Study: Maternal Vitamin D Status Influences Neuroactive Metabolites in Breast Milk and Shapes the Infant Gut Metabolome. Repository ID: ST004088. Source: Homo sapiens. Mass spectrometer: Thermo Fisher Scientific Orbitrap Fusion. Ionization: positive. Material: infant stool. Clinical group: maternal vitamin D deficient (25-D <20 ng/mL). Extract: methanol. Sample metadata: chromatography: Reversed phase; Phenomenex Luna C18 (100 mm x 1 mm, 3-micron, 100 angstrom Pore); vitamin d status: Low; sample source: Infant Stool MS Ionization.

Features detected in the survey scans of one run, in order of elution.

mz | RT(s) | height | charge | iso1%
386.275 | 785 | 2.8e4 | - | -
532.368 | 785 | 2.6e4 | - | -
562.342 | 786 | 7.1e4 | 1 | 24
572.275 | 786 | 2.0e4 | 2 | 50
545.818 | 787 | 1.0e5 | 1 | 11
553.829 | 787 | 5.4e4 | 2 | 53
576.358 | 787 | 4.6e4 | 2 | 63
414.306 | 787 | 2.4e4 | - | -
564.820 | 787 | 2.4e4 | 2 | 54
392.749 | 788 | 4.6e4 | 2 | 43
590.875 | 788 | 1.9e4 | - | -
384.235 | 788 | 1.0e5 | 2 | 38
415.277 | 788 | 4.1e4 | 2 | 38
429.293 | 788 | 2.4e4 | 2 | 50
443.774 | 788 | 2.0e4 | - | -
413.151 | 789 | 3.9e4 | 2 | 52
457.288 | 789 | 3.8e4 | - | -
612.386 | 789 | 3.5e4 | - | -
130.008 | 789 | 1.9e4 | - | -
587.335 | 789 | 1.8e4 | - | -
593.785 | 789 | 1.7e4 | - | -
584.355 | 790 | 7.6e4 | - | -
443.272 | 790 | 3.5e4 | - | -
594.288 | 790 | 2.3e4 | 2 | 62
406.764 | 790 | 1.5e4 | - | -
426.246 | 790 | 1.1e5 | 2 | 42
598.371 | 790 | 6.0e4 | 2 | 73
576.344 | 790 | 4.3e4 | 2 | 39
612.888 | 790 | 2.8e4 | 2 | 53
471.303 | 790 | 2.6e4 | - | -
401.262 | 790 | 2.4e4 | - | -
457.790 | 790 | 2.3e4 | - | -
434.759 | 791 | 5.0e4 | 2 | 43
280.174 | 791 | 1.8e4 | - | -
274.038 | 792 | 1.8e4 | - | -
265.987 | 792 | 1.7e4 | - | -
575.842 | 792 | 6.4e4 | 1 | 26
584.857 | 792 | 5.0e4 | 2 | 37
617.302 | 793 | 1.8e4 | - | -
531.337 | 793 | 3.2e4 | 1 | 29
114.073 | 793 | 3.0e4 | - | -
371.336 | 793 | 2.9e4 | - | -
586.833 | 793 | 2.7e4 | - | -
267.159 | 793 | 2.3e4 | - | -
149.071 | 793 | 2.0e4 | - | -
293.196 | 793 | 2.0e4 | - | -
232.170 | 793 | 1.7e4 | - | -
621.387 | 794 | 1.9e4 | - | -
406.248 | 794 | 6.1e4 | 2 | 43
548.363 | 794 | 3.6e4 | - | -
615.798 | 794 | 2.0e4 | - | -
616.803 | 794 | 2.0e4 | - | -
598.357 | 794 | 4.3e4 | 2 | 38
608.846 | 794 | 4.0e4 | - | -
576.395 | 794 | 2.4e4 | - | -
239.164 | 794 | 2.1e4 | - | -
257.175 | 794 | 1.8e4 | - | -
208.097 | 795 | 2.5e4 | - | -
622.862 | 795 | 1.5e4 | 2 | 60
620.384 | 795 | 7.5e4 | 2 | 59
371.329 | 795 | 4.8e4 | - | -
456.772 | 795 | 3.5e4 | 2 | 49
458.332 | 795 | 1.9e4 | - | -
606.368 | 796 | 1.2e5 | 2 | 63
251.185 | 796 | 1.0e5 | - | -
597.855 | 796 | 7.6e4 | - | -
414.762 | 796 | 3.1e4 | 2 | 48
296.243 | 796 | 3.1e4 | - | -
430.301 | 796 | 2.9e4 | - | -
465.285 | 796 | 2.9e4 | - | -
616.301 | 796 | 2.8e4 | - | -
423.275 | 796 | 2.6e4 | 2 | 43
479.301 | 796 | 2.5e4 | - | -
437.290 | 796 | 2.4e4 | 2 | 42
448.259 | 796 | 7.0e4 | 2 | 44
634.399 | 796 | 4.2e4 | 2 | 68
371.300 | 796 | 4.0e4 | - | -
609.348 | 796 | 2.3e4 | 2 | 45
600.333 | 796 | 1.6e4 | 2 | 48
413.274 | 797 | 3.4e4 | 1 | 23
219.099 | 797 | 2.4e4 | - | -
147.080 | 797 | 8.4e4 | - | -
273.167 | 797 | 2.7e4 | - | -
252.189 | 798 | 1.5e4 | - | -
179.107 | 798 | 7.1e4 | 1 | 15
195.636 | 798 | 3.3e4 | 2 | 27
642.899 | 799 | 5.0e4 | 2 | 50
630.859 | 799 | 4.5e4 | 2 | 59
638.314 | 799 | 2.9e4 | 2 | 72
620.871 | 799 | 2.2e4 | - | -
637.811 | 799 | 2.0e4 | - | -
296.034 | 799 | 1.6e4 | - | -
428.261 | 799 | 3.6e4 | - | -
628.381 | 800 | 1.2e5 | 2 | 64
292.174 | 800 | 4.2e4 | 2 | 39
459.304 | 800 | 1.7e4 | - | -
619.868 | 801 | 9.0e4 | 2 | 59
232.145 | 801 | 8.1e4 | - | -
642.397 | 801 | 6.9e4 | - | -
436.775 | 801 | 1.6e4 | - | -
257.153 | 801 | 3.6e4 | 2 | 26
223.632 | 801 | 1.7e4 | - | -
592.389 | 802 | 2.8e4 | 1 | 28
487.298 | 802 | 1.8e4 | 2 | 45
641.881 | 802 | 9.7e4 | - | -
470.272 | 802 | 4.8e4 | 2 | 47
360.184 | 802 | 2.3e4 | - | -
232.647 | 802 | 2.1e4 | - | -
428.763 | 802 | 1.8e4 | - | -
620.420 | 802 | 1.6e4 | 1 | 35
634.872 | 803 | 2.9e4 | - | -
575.363 | 803 | 2.6e4 | - | -
622.345 | 803 | 1.7e4 | - | -
478.785 | 803 | 1.7e4 | - | -
371.301 | 804 | 4.4e4 | 1 | 19
642.382 | 804 | 5.8e4 | 2 | 41
281.182 | 804 | 4.3e4 | 2 | 24
308.152 | 805 | 1.6e4 | - | -
492.285 | 805 | 2.1e4 | - | -
371.330 | 806 | 4.4e4 | - | -
450.274 | 807 | 2.1e4 | 2 | 35
160.076 | 807 | 2.0e4 | - | -
188.071 | 807 | 1.8e4 | - | -
130.065 | 807 | 1.0e5 | 1 | 9
301.118 | 807 | 6.5e4 | - | -
247.108 | 807 | 4.1e4 | - | -
430.225 | 807 | 3.9e4 | 1 | 26
304.998 | 807 | 3.8e4 | - | -
205.073 | 807 | 3.5e4 | 1 | 13
457.300 | 807 | 2.9e4 | - | -
222.076 | 807 | 1.9e4 | - | -
131.086 | 807 | 1.7e4 | - | -
128.107 | 808 | 1.1e5 | 1 | 9
474.327 | 808 | 3.2e4 | - | -
319.129 | 808 | 6.7e4 | 1 | 25
302.102 | 808 | 2.9e4 | - | -
502.358 | 808 | 1.8e4 | - | -
254.159 | 808 | 1.8e4 | - | -
371.330 | 809 | 4.5e4 | - | -
452.267 | 809 | 2.5e4 | - | -
619.389 | 810 | 2.0e4 | - | -
167.604 | 811 | 1.7e4 | - | -
511.283 | 811 | 4.1e4 | 1 | 38
636.415 | 811 | 2.3e4 | - | -
257.143 | 812 | 3.1e4 | 2 | 37
174.612 | 812 | 1.8e4 | - | -
491.165 | 813 | 2.7e4 | 1 | 25
466.608 | 814 | 8.4e4 | 3 | 78
217.107 | 814 | 4.2e4 | - | -
451.932 | 814 | 3.7e4 | - | -
332.212 | 815 | 1.6e4 | - | -
173.081 | 815 | 1.5e4 | - | -
371.329 | 815 | 5.3e4 | - | -
501.326 | 815 | 2.5e4 | 1 | 29
472.284 | 815 | 1.8e4 | - | -
518.353 | 816 | 3.1e4 | - | -
265.151 | 816 | 2.8e4 | - | -
322.186 | 817 | 1.6e4 | - | -
277.128 | 817 | 3.6e4 | - | -
259.118 | 817 | 2.1e4 | - | -
371.301 | 818 | 3.7e4 | - | -
481.283 | 818 | 1.2e5 | 3 | 81
345.227 | 819 | 1.6e4 | - | -
165.048 | 820 | 4.6e4 | - | -
486.959 | 820 | 2.2e4 | 3 | 75
143.034 | 820 | 1.8e4 | - | -
290.142 | 820 | 6.9e4 | 1 | 13
546.384 | 820 | 1.6e4 | - | -
496.627 | 821 | 5.8e4 | - | -
529.257 | 821 | 2.5e4 | 1 | 29
495.958 | 821 | 1.3e5 | - | -
117.070 | 821 | 6.2e4 | - | -
501.968 | 821 | 2.3e4 | - | -
521.985 | 822 | 1.5e4 | - | -
195.102 | 823 | 5.3e4 | 1 | 14
501.634 | 823 | 3.3e4 | - | -
545.353 | 823 | 2.5e4 | - | -
496.293 | 823 | 9.8e4 | 1 | 8
512.985 | 823 | 2.4e4 | - | -
496.962 | 823 | 2.2e4 | - | -
522.329 | 823 | 1.6e4 | 3 | 71
516.309 | 824 | 4.8e4 | - | -
212.128 | 824 | 2.2e4 | - | -
562.379 | 824 | 3.0e4 | 1 | 30
527.660 | 824 | 2.0e4 | 3 | 81
243.088 | 824 | 1.8e4 | - | -
513.299 | 824 | 1.6e4 | 1 | 39
516.978 | 824 | 1.6e4 | - | -
509.176 | 825 | 3.3e4 | 1 | 32
530.985 | 825 | 3.0e4 | - | -
513.320 | 825 | 1.6e4 | 3 | 56
338.232 | 825 | 1.7e4 | - | -
516.644 | 825 | 2.5e4 | - | -
525.309 | 826 | 1.3e5 | 3 | 81
531.319 | 826 | 2.0e4 | - | -
248.640 | 826 | 1.6e4 | - | -
371.301 | 827 | 4.5e4 | - | -
305.182 | 827 | 2.1e4 | - | -
539.985 | 828 | 9.6e4 | - | -
551.679 | 828 | 1.9e4 | 3 | 77
